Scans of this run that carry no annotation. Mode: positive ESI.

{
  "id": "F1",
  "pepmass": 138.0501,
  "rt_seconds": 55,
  "peak_mz": [107.0456, 110.0384, 116.0059, 119.0371],
  "RelativeIntensity": [318, 999, 343, 908]
}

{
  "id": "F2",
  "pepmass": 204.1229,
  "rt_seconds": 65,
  "peak_mz": [102.0365, 113.0233, 130.0109, 133.0096, 144.1055, 145.0519, 153.0393, 161.0133, 188.0350, 202.1216, 204.1227],
  "RelativeIntensity": [72, 62, 87, 114, 82, 250, 90, 80, 53, 74, 999]
}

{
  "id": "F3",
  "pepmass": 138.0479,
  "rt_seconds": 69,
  "peak_mz": [92.0589, 107.0494, 110.0350, 119.0370, 136.0628, 138.0513],
  "RelativeIntensity": [212, 313, 999, 564, 324, 298]
}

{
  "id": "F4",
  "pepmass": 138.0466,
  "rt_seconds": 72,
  "peak_mz": [94.0412, 110.0330, 116.9297, 119.0361, 138.0465],
  "RelativeIntensity": [193, 999, 160, 560, 323]
}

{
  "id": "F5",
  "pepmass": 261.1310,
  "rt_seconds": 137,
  "peak_mz": [97.9580, 106.9617, 124.9669, 136.0746, 142.9872, 164.9674, 166.9672, 174.9577, 194.9021, 198.9292, 219.9404, 226.9224, 234.9494, 235.9529, 236.9224, 239.9211, 244.9324, 261.1306],
  "RelativeIntensity": [51, 52, 72, 49, 56, 67, 76, 60, 83, 74, 57, 100, 75, 52, 49, 88, 102, 999]
}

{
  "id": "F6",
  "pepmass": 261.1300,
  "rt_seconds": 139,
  "peak_mz": [97.9580, 106.9658, 124.9781, 129.0982, 154.9547, 182.0505, 189.1214, 193.9491, 198.9265, 212.9206, 215.8768, 216.9380, 218.9484, 226.9351, 227.0454, 227.9224, 234.9551, 244.9387, 261.1286],
  "RelativeIntensity": [49, 54, 107, 55, 60, 48, 79, 58, 70, 47, 49, 68, 52, 68, 53, 51, 73, 143, 999]
}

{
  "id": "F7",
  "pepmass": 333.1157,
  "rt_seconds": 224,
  "peak_mz": [189.0259, 230.9362, 243.8982, 251.9076, 258.8823, 275.1073, 276.1041, 278.8932, 289.9107, 299.8960, 333.1164],
  "RelativeIntensity": [47, 43, 29, 27, 64, 156, 40, 32, 28, 32, 999]
}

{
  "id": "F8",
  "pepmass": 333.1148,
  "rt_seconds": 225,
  "peak_mz": [120.0775, 130.0682, 217.1044, 233.9185, 273.8717, 275.1122, 276.1093, 276.9125, 290.8998, 294.9258, 303.1191, 304.9145, 308.9029, 330.9297, 333.1151],
  "RelativeIntensity": [31, 21, 45, 22, 24, 172, 34, 49, 34, 78, 35, 21, 33, 24, 999]
}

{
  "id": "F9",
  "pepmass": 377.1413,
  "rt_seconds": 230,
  "peak_mz": [129.0996, 155.0823, 157.0901, 171.0580, 247.1256, 261.1299, 264.0779, 272.8858, 287.1135, 311.8864, 319.1364, 320.1442, 320.8784, 327.8888, 329.9015, 336.8759, 354.8870, 356.2135, 356.8871, 359.8797, 377.1420],
  "RelativeIntensity": [40, 23, 34, 37, 40, 82, 45, 24, 41, 38, 279, 63, 40, 56, 27, 25, 23, 34, 31, 35, 999]
}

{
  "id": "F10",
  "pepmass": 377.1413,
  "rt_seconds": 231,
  "peak_mz": [136.0721, 222.9190, 256.0272, 258.9617, 261.1319, 290.8974, 291.8909, 298.9274, 301.1352, 307.0600, 319.1368, 320.1263, 321.1295, 323.1105, 328.0161, 336.8824, 346.8594, 356.8613, 356.8870, 357.2152, 362.1132, 377.1396],
  "RelativeIntensity": [27, 19, 24, 17, 32, 17, 17, 16, 19, 17, 260, 39, 22, 35, 25, 28, 20, 23, 27, 19, 17, 999]
}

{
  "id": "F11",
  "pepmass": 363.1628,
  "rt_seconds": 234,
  "peak_mz": [120.0789, 217.0977, 230.9218, 246.0526, 272.0804, 305.1572, 306.1401, 320.8971, 321.8848, 343.1765, 360.8627, 363.1619],
  "RelativeIntensity": [74, 58, 52, 54, 78, 176, 55, 45, 64, 51, 44, 999]
}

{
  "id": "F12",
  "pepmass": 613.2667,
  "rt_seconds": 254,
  "peak_mz": [115.0879, 129.1027, 130.1044, 437.2292, 438.2403, 489.2027, 525.9127, 564.2399, 610.8149, 611.3026, 613.2682],
  "RelativeIntensity": [59, 95, 40, 999, 216, 47, 40, 61, 70, 70, 642]
}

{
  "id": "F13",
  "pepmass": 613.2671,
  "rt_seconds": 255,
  "peak_mz": [129.1063, 183.1506, 203.0977, 293.0597, 309.1428, 437.2361, 438.2417, 439.2129, 547.2496, 550.6470, 590.7661, 611.3156, 613.2661],
  "RelativeIntensity": [42, 70, 55, 40, 38, 999, 216, 40, 46, 40, 42, 60, 589]
}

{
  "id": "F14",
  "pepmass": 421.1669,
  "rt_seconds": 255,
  "peak_mz": [102.0519, 129.0979, 153.0118, 189.0488, 207.0421, 233.0477, 238.0403, 254.0724, 256.1375, 305.1462, 305.1579, 306.1512, 327.6786, 350.8556, 357.1872, 363.0934, 363.1619, 364.1606, 365.1670, 390.1202, 397.3216, 421.1678],
  "RelativeIntensity": [34, 65, 51, 37, 42, 43, 31, 40, 30, 57, 75, 38, 43, 34, 63, 44, 235, 53, 42, 49, 32, 999]
}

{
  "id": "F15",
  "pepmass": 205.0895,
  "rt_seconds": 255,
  "peak_mz": [136.9464, 139.0383, 143.0002, 145.0199, 161.0648, 162.9823, 163.0245, 166.9554, 174.9523, 182.9474, 183.0776, 184.9593, 189.0427, 192.9423, 205.0894],
  "RelativeIntensity": [63, 55, 55, 52, 141, 58, 81, 84, 54, 57, 109, 77, 130, 59, 999]
}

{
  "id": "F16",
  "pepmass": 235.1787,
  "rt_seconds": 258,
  "peak_mz": [118.9417, 126.9720, 155.9174, 164.9227, 168.9185, 179.0584, 191.9326, 195.9089, 198.9261, 200.9430, 213.9172, 214.9152, 216.9353, 217.9407, 232.9316, 235.1803],
  "RelativeIntensity": [104, 73, 82, 47, 66, 44, 78, 53, 128, 85, 54, 64, 186, 77, 78, 999]
}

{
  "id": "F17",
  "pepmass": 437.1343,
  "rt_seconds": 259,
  "peak_mz": [106.0589, 129.1007, 173.0910, 177.0413, 185.0370, 189.0419, 203.0612, 226.1183, 277.0868, 291.1070, 305.0891, 313.0865, 314.8461, 322.0472, 322.0855, 330.1574, 368.1821, 378.8672, 379.1085, 393.1493, 435.2023, 437.1399],
  "RelativeIntensity": [93, 94, 84, 84, 110, 99, 87, 98, 100, 87, 80, 101, 90, 89, 86, 99, 122, 96, 207, 84, 105, 999]
}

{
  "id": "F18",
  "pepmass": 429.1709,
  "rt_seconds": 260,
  "peak_mz": [116.0717, 129.1000, 151.0227, 153.0739, 165.0524, 172.1084, 185.1107, 193.0437, 215.1263, 237.0554, 237.1172, 239.0912, 265.1108, 290.9070, 309.9100, 346.9206, 369.8373, 404.8479, 414.8680, 429.1715],
  "RelativeIntensity": [60, 63, 89, 60, 34, 34, 39, 66, 39, 57, 51, 49, 36, 45, 34, 45, 39, 37, 33, 999]
}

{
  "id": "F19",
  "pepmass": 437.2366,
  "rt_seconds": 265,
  "peak_mz": [138.0150, 159.0322, 163.0256, 189.0426, 203.0573, 213.0746, 221.0697, 233.0735, 239.0729, 247.0816, 277.0961, 291.0971, 321.1103, 328.1143, 332.8718, 344.1361, 350.8621, 352.8938, 374.1733, 379.1288, 381.1433, 437.2386],
  "RelativeIntensity": [6, 6, 5, 10, 13, 6, 8, 10, 5, 11, 8, 6, 7, 6, 7, 5, 6, 5, 6, 10, 7, 999]
}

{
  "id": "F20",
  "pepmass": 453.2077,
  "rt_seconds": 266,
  "peak_mz": [120.0774, 129.1070, 160.0448, 201.1150, 203.0910, 206.0708, 224.0889, 265.1434, 278.0766, 286.1187, 327.8665, 354.1680, 393.2117, 394.2080, 396.2050, 414.8632, 433.1844, 434.1813, 450.9122, 451.2131, 451.6995, 453.2086],
  "RelativeIntensity": [82, 50, 71, 75, 49, 58, 50, 100, 53, 51, 50, 51, 329, 98, 65, 85, 65, 62, 59, 999, 84, 907]
}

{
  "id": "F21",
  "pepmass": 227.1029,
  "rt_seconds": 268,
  "peak_mz": [100.9896, 115.0089, 134.9457, 138.9660, 139.0501, 145.0160, 152.0609, 161.0555, 163.0269, 164.9254, 166.9608, 174.0766, 176.0464, 180.9445, 183.0753, 184.9686, 189.0389, 201.9417, 204.0896, 205.0909, 207.9805, 227.1039],
  "RelativeIntensity": [24, 32, 21, 48, 31, 64, 37, 45, 42, 38, 61, 23, 24, 23, 21, 37, 103, 21, 23, 83, 30, 999]
}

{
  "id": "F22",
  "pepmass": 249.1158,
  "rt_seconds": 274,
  "peak_mz": [115.0091, 131.0663, 145.0171, 145.9551, 160.0319, 161.0684, 163.0211, 163.9614, 174.0676, 182.9359, 183.0703, 189.0394, 200.9393, 207.0323, 207.0559, 209.9475, 214.9100, 227.1060, 233.0727, 249.1153],
  "RelativeIntensity": [104, 77, 114, 56, 45, 145, 77, 70, 66, 46, 52, 157, 44, 45, 87, 47, 71, 72, 44, 999]
}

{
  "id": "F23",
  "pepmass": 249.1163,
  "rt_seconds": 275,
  "peak_mz": [100.9879, 130.0692, 145.0207, 155.9268, 160.0689, 161.0686, 163.0234, 164.9161, 172.9747, 181.0435, 183.0813, 187.0226, 189.0444, 193.0624, 198.9243, 200.9459, 207.0493, 227.1025, 228.1201, 232.9155, 233.0664, 249.1170],
  "RelativeIntensity": [53, 26, 190, 24, 27, 33, 50, 36, 24, 30, 43, 22, 127, 24, 35, 27, 53, 88, 26, 33, 68, 999]
}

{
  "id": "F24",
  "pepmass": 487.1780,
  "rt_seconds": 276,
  "peak_mz": [120.0791, 276.1341, 288.1317, 300.1953, 350.8583, 361.0844, 392.8304, 410.8451, 428.8560, 429.1727, 429.8688, 430.1697, 431.2443, 446.8412, 446.8737, 464.8582, 464.8900, 484.2644, 485.1126, 485.1723, 485.2194, 487.1783],
  "RelativeIntensity": [97, 85, 91, 117, 101, 75, 85, 137, 155, 457, 129, 139, 92, 154, 87, 153, 219, 221, 76, 80, 85, 999]
}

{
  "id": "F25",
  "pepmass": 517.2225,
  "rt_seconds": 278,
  "peak_mz": [120.0772, 217.0756, 239.0903, 297.1280, 459.2906, 517.2195],
  "RelativeIntensity": [67, 39, 42, 39, 41, 999]
}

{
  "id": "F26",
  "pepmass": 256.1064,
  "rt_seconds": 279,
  "peak_mz": [100.9914, 139.0495, 145.0190, 161.0643, 174.0731, 177.0376, 181.0616, 183.0770, 189.0361, 195.9095, 198.9326, 203.0670, 205.0916, 216.9392, 217.9361, 218.9439, 225.0939, 227.1043, 230.9204, 234.0798, 234.9439, 256.1064],
  "RelativeIntensity": [105, 150, 119, 118, 139, 102, 97, 130, 84, 83, 106, 213, 313, 127, 82, 85, 130, 301, 85, 124, 160, 999]
}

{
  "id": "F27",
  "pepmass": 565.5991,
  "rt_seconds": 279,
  "peak_mz": [129.1037, 130.0909, 185.0981, 185.1277, 195.1121, 213.0861, 215.1363, 226.1093, 227.0554, 229.1063, 240.1371, 262.1268, 296.1463, 303.0744, 326.1432, 391.1817, 409.2072, 498.2727, 507.0667, 526.7822, 562.2490, 563.1996],
  "RelativeIntensity": [999, 257, 408, 246, 265, 404, 499, 449, 236, 254, 507, 336, 304, 244, 263, 236, 322, 250, 285, 332, 281, 248]
}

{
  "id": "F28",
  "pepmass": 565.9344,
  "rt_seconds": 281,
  "peak_mz": [129.1032, 130.0846, 130.1132, 147.1154, 193.1308, 201.0851, 201.1082, 213.0879, 215.1341, 226.1190, 227.0540, 240.1384, 244.1304, 262.1356, 277.1551, 298.1315, 409.1934, 441.1673, 462.1891, 564.0998, 564.2860, 565.9387],
  "RelativeIntensity": [481, 96, 118, 94, 96, 115, 98, 98, 120, 180, 91, 164, 127, 122, 92, 94, 141, 91, 105, 109, 125, 999]
}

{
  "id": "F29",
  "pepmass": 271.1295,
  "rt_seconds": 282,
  "peak_mz": [130.0694, 145.0224, 152.0579, 161.0642, 163.0241, 176.9135, 183.0740, 187.0369, 189.0414, 191.0388, 192.0341, 198.9315, 227.1106, 233.0705, 234.9552, 249.1169, 251.0889, 263.1036, 271.1307],
  "RelativeIntensity": [37, 140, 36, 44, 102, 42, 63, 41, 224, 32, 59, 52, 78, 145, 33, 122, 45, 33, 999]
}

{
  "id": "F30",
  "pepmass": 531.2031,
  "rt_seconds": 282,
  "peak_mz": [141.0981, 153.0550, 201.1255, 202.1268, 252.1105, 276.1135, 294.1785, 298.1312, 373.1198, 377.1487, 473.1999, 474.2014, 474.4096, 477.7751, 511.1642, 528.2785, 528.2969, 528.5844, 529.1851, 529.2456, 529.2924, 531.2020],
  "RelativeIntensity": [57, 107, 58, 58, 61, 89, 58, 92, 67, 87, 695, 113, 77, 77, 88, 116, 230, 61, 74, 101, 85, 999]
}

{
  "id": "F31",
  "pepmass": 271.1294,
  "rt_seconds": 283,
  "peak_mz": [100.9894, 139.0499, 145.0174, 152.0539, 161.0626, 163.0288, 185.9039, 189.0432, 193.0676, 205.0935, 207.0500, 208.0369, 215.0588, 230.9369, 232.9404, 233.0673, 234.0751, 237.0595, 249.1244, 259.0846, 260.9202, 271.1287],
  "RelativeIntensity": [58, 26, 56, 35, 83, 22, 22, 188, 24, 28, 29, 22, 23, 27, 23, 83, 34, 32, 58, 22, 38, 999]
}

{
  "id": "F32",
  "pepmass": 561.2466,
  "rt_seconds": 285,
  "peak_mz": [159.1016, 169.0623, 184.0463, 201.0850, 226.1519, 229.1600, 336.6693, 346.1302, 407.8421, 456.1847, 460.1115, 463.9404, 487.2514, 492.2537, 505.7599, 509.3158, 511.2373, 520.2710, 524.2183, 535.7152, 559.2359, 561.2445],
  "RelativeIntensity": [56, 57, 76, 52, 73, 77, 54, 56, 89, 64, 89, 77, 53, 59, 54, 64, 89, 84, 57, 53, 54, 999]
}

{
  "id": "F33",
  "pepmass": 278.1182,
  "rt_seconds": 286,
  "peak_mz": [102.0188, 120.0860, 139.0503, 145.0190, 146.0405, 152.0580, 161.0523, 162.9370, 183.0732, 189.0419, 196.0869, 198.9312, 199.9317, 203.0804, 205.0827, 216.9367, 217.9451, 227.0965, 233.0678, 234.9538, 249.1207, 278.1198],
  "RelativeIntensity": [89, 86, 104, 153, 107, 71, 141, 102, 76, 99, 75, 206, 79, 95, 119, 139, 103, 189, 91, 269, 161, 999]
}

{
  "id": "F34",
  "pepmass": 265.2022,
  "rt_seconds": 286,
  "peak_mz": [140.1081, 145.0139, 159.0455, 161.0640, 168.0419, 181.0624, 190.0620, 198.1553, 198.9354, 199.1574, 203.0773, 206.1673, 207.1628, 212.0740, 212.9301, 226.9252, 234.1007, 235.1725, 244.1806, 244.9373, 263.0972, 265.2015],
  "RelativeIntensity": [59, 49, 41, 60, 42, 68, 79, 234, 51, 66, 115, 98, 156, 123, 76, 44, 104, 103, 411, 56, 166, 999]
}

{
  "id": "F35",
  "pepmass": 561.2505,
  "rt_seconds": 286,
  "peak_mz": [116.0724, 129.1006, 136.0743, 166.0860, 243.1258, 287.1289, 433.1352, 483.6600, 516.9976, 520.2710, 555.2938, 558.1998, 558.2404, 559.2600, 559.7046, 561.2518],
  "RelativeIntensity": [32, 52, 27, 39, 26, 26, 42, 47, 28, 35, 28, 40, 27, 55, 28, 999]
}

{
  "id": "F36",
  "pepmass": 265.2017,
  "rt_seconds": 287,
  "peak_mz": [100.0669, 107.0869, 119.0827, 126.0952, 133.1048, 159.1179, 161.1295, 197.1209, 198.1549, 203.0742, 205.1613, 207.1608, 214.1495, 230.9279, 234.0900, 235.1716, 244.1798, 244.9263, 245.1749, 256.2043, 263.0884, 265.2021],
  "RelativeIntensity": [50, 55, 48, 43, 41, 63, 44, 38, 266, 47, 52, 150, 40, 55, 74, 237, 493, 59, 50, 66, 47, 999]
}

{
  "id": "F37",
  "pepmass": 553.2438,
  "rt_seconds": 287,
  "peak_mz": [120.0876, 145.0161, 189.0416, 233.0609, 251.0829, 324.1393, 358.3672, 433.1850, 437.2334, 466.1163, 495.2388, 496.2406, 497.2099, 513.8694, 519.5103, 519.8817, 520.2230, 526.9772, 539.1721, 551.2456, 551.6624, 553.2469],
  "RelativeIntensity": [22, 33, 30, 29, 20, 24, 23, 27, 62, 27, 427, 121, 21, 33, 35, 20, 41, 31, 23, 26, 19, 999]
}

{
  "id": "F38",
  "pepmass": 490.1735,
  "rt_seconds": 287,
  "peak_mz": [149.0576, 165.0294, 181.0267, 182.0331, 183.0459, 184.0413, 191.0906, 193.1016, 193.1265, 208.0572, 217.0962, 225.0969, 226.0950, 312.1267, 314.1402, 315.1381, 316.1372, 350.8732, 358.1642, 428.8509, 488.1601, 490.1720],
  "RelativeIntensity": [86, 81, 164, 112, 999, 92, 89, 76, 98, 91, 82, 604, 94, 139, 847, 169, 81, 99, 85, 147, 88, 502]
}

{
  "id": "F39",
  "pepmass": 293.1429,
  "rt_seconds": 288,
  "peak_mz": [100.9941, 139.0533, 145.0182, 159.0417, 161.0492, 163.0248, 183.0844, 189.0431, 196.0788, 205.0052, 207.0549, 214.0677, 231.0550, 231.9221, 233.0639, 251.0759, 271.1374, 277.0974, 278.9059, 293.1413],
  "RelativeIntensity": [98, 68, 179, 83, 61, 130, 120, 204, 59, 106, 87, 56, 65, 54, 116, 74, 98, 70, 57, 999]
}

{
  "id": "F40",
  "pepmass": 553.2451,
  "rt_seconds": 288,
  "peak_mz": [98.0614, 110.0716, 112.0800, 205.1079, 213.1176, 233.0702, 301.1215, 307.0883, 333.1062, 368.1174, 433.1887, 437.2345, 438.2447, 467.2302, 495.2390, 496.2457, 497.2420, 498.2223, 541.1907, 550.6449, 551.2116, 553.2468],
  "RelativeIntensity": [15, 12, 14, 14, 13, 23, 13, 13, 12, 11, 11, 72, 19, 12, 299, 110, 32, 13, 15, 14, 21, 999]
}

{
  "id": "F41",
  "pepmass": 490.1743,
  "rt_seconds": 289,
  "peak_mz": [120.0150, 140.9987, 149.0593, 165.0367, 181.0304, 183.0473, 184.0468, 185.0410, 193.1144, 194.1259, 201.1246, 225.0949, 226.0975, 227.0809, 314.1394, 315.1440, 316.1365, 317.1349, 392.8228, 428.8418, 446.8567, 490.1740],
  "RelativeIntensity": [77, 145, 68, 48, 50, 788, 69, 72, 107, 61, 68, 478, 67, 47, 999, 196, 77, 46, 46, 77, 53, 619]
}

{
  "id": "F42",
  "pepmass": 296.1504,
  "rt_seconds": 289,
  "peak_mz": [100.9875, 163.0248, 177.0365, 189.0484, 198.9400, 214.9211, 218.0778, 232.9332, 248.0668, 287.0871, 293.1350, 294.1416, 296.1499],
  "RelativeIntensity": [51, 69, 56, 61, 52, 84, 44, 76, 46, 42, 98, 100, 999]
}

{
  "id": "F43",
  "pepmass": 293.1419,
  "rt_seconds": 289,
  "peak_mz": [100.9917, 139.0470, 145.0146, 152.0566, 161.0618, 163.0307, 183.0831, 189.0420, 194.9147, 196.0738, 207.0513, 221.9286, 233.0686, 251.0709, 258.9142, 258.9688, 260.1059, 261.9104, 278.9260, 293.1416],
  "RelativeIntensity": [44, 39, 114, 42, 82, 65, 75, 165, 38, 68, 154, 38, 76, 96, 62, 39, 45, 67, 46, 999]
}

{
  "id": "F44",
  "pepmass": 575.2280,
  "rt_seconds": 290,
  "peak_mz": [217.0818, 312.1317, 341.2187, 368.1959, 439.5094, 457.0721, 457.2033, 460.1389, 474.3382, 480.1754, 510.7063, 517.2264, 518.1865, 518.2231, 535.0861, 571.3200, 572.2085, 572.2945, 572.3266, 573.3168, 575.2301],
  "RelativeIntensity": [50, 55, 61, 62, 106, 70, 53, 62, 54, 50, 66, 294, 57, 125, 50, 70, 59, 142, 181, 84, 999]
}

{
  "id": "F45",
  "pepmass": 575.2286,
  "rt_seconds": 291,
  "peak_mz": [130.0548, 224.0859, 270.9789, 306.0885, 336.1178, 419.0893, 437.0684, 457.0665, 476.8060, 496.1020, 517.2234, 518.2300, 533.2015, 561.3101, 564.1797, 571.3298, 572.2886, 572.3278, 573.2167, 573.3215, 575.2332],
  "RelativeIntensity": [43, 56, 63, 45, 51, 51, 73, 84, 41, 62, 178, 71, 40, 56, 74, 78, 81, 146, 46, 79, 999]
}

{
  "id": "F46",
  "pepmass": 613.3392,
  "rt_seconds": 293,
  "peak_mz": [116.0659, 129.1039, 136.0614, 157.1252, 159.0780, 203.0908, 382.1514, 437.1845, 556.0632, 610.3039, 610.5682, 610.9802, 613.3407],
  "RelativeIntensity": [8, 13, 8, 12, 8, 8, 8, 13, 9, 10, 9, 9, 999]
}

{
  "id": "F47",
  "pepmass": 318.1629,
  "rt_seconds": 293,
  "peak_mz": [215.0638, 223.9140, 239.9136, 262.9256, 276.9017, 297.8812, 315.6562, 316.1583, 318.1640],
  "RelativeIntensity": [27, 32, 39, 29, 48, 29, 74, 35, 999]
}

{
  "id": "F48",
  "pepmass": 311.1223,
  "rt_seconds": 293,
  "peak_mz": [145.0085, 160.0492, 181.0383, 189.0300, 189.0502, 247.0803, 251.0871, 254.8638, 258.9002, 259.9007, 260.9013, 265.0614, 269.9278, 276.9039, 277.0660, 277.0996, 277.8926, 290.8997, 294.9124, 299.8951, 309.1286, 311.1249],
  "RelativeIntensity": [77, 124, 57, 90, 104, 74, 69, 72, 79, 79, 59, 80, 58, 117, 66, 147, 55, 65, 193, 93, 63, 999]
}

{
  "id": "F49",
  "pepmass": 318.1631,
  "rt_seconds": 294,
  "peak_mz": [115.0505, 189.0364, 224.9193, 232.9517, 233.0628, 242.9077, 245.1513, 259.9144, 260.8996, 277.0938, 315.6586, 316.1587, 318.1638],
  "RelativeIntensity": [19, 34, 29, 25, 26, 21, 34, 21, 23, 33, 52, 52, 999]
}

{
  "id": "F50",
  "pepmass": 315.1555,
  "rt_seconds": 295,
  "peak_mz": [120.0803, 145.0180, 152.0597, 161.0637, 174.0751, 176.9858, 188.0764, 189.0450, 233.0659, 251.0735, 258.8775, 258.9012, 259.8868, 276.9125, 277.8931, 278.9036, 292.9198, 294.9117, 295.9207, 296.9205, 312.9263, 315.1563],
  "RelativeIntensity": [112, 118, 100, 101, 128, 93, 174, 203, 199, 195, 155, 114, 89, 458, 129, 206, 104, 232, 143, 176, 122, 999]
}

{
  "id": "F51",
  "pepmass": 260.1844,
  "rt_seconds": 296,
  "peak_mz": [144.1071, 194.9097, 198.9292, 199.9258, 201.1121, 230.9270, 234.9527, 236.9350, 237.9176, 243.0259, 244.9333, 252.9630, 260.1869],
  "RelativeIntensity": [91, 108, 104, 83, 91, 67, 185, 55, 49, 47, 56, 59, 999]
}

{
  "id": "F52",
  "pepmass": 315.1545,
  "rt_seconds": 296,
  "peak_mz": [120.0761, 145.0108, 161.0489, 161.0688, 166.0886, 188.0583, 189.0366, 207.0557, 215.0503, 233.0718, 249.1145, 259.0834, 267.0579, 272.9020, 276.9073, 294.9145, 312.9428, 313.1061, 313.1329, 315.1555],
  "RelativeIntensity": [94, 167, 108, 76, 67, 106, 112, 163, 79, 95, 71, 76, 67, 67, 161, 95, 70, 68, 107, 999]
}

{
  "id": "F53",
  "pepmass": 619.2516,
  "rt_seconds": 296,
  "peak_mz": [185.1042, 227.1025, 314.8317, 498.6884, 561.2500, 562.2507, 563.2600, 615.3137, 615.3314, 616.3065, 616.3387, 616.6524, 617.2103, 619.2550],
  "RelativeIntensity": [51, 52, 77, 82, 268, 93, 80, 76, 114, 122, 118, 94, 54, 999]
}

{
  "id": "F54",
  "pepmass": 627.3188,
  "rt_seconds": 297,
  "peak_mz": [110.0731, 115.0837, 129.0956, 213.0893, 230.0950, 245.0770, 267.1022, 474.1787, 496.1745, 526.2863, 569.3166, 570.2652, 570.3192, 570.7341, 571.3222, 623.7795, 624.3143, 627.3201],
  "RelativeIntensity": [7, 11, 10, 10, 7, 11, 12, 12, 7, 11, 138, 21, 47, 7, 15, 8, 7, 999]
}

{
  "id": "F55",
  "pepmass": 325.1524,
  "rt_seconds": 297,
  "peak_mz": [203.0456, 239.0527, 269.9180, 270.8705, 276.9114, 282.0565, 290.8990, 300.9012, 325.1533],
  "RelativeIntensity": [33, 32, 48, 57, 35, 37, 35, 35, 999]
}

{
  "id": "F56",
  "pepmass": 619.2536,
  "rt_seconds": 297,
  "peak_mz": [110.0769, 159.0847, 270.1324, 308.1349, 313.1443, 544.8068, 561.2364, 561.2444, 562.2225, 616.2701, 616.3548, 617.2371, 619.2520],
  "RelativeIntensity": [66, 76, 44, 57, 47, 54, 148, 223, 85, 48, 154, 45, 999]
}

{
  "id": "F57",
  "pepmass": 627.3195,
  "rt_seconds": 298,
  "peak_mz": [129.1095, 230.1169, 324.1423, 359.1728, 430.1922, 569.3127, 570.3199, 571.2682, 571.3331, 625.2635, 625.3508, 627.3212],
  "RelativeIntensity": [8, 6, 7, 6, 7, 113, 35, 6, 13, 8, 6, 999]
}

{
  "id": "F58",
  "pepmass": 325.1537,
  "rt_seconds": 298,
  "peak_mz": [183.0836, 322.1574, 323.1436, 325.1538],
  "RelativeIntensity": [24, 30, 39, 999]
}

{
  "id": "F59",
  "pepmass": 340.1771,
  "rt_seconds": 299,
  "peak_mz": [160.0367, 286.1637, 290.9025, 337.6694, 338.1197, 340.1741],
  "RelativeIntensity": [35, 44, 36, 67, 90, 999]
}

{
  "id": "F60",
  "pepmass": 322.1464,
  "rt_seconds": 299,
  "peak_mz": [115.0503, 132.0681, 146.0435, 152.9857, 160.0443, 164.0419, 172.0085, 181.0645, 182.0490, 183.0658, 189.0473, 218.0918, 227.1092, 233.0677, 249.1139, 260.9171, 271.1283, 276.9361, 278.0987, 299.9128, 301.1189, 322.1458],
  "RelativeIntensity": [162, 152, 133, 87, 168, 131, 115, 83, 144, 101, 110, 131, 101, 131, 142, 151, 94, 89, 144, 80, 85, 999]
}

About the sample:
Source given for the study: Mus musculus
MS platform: maXis 4G
Clinical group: diseased lung
Material: lung tissue
Data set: Subset of metabolome from diseased human lung for protocol example
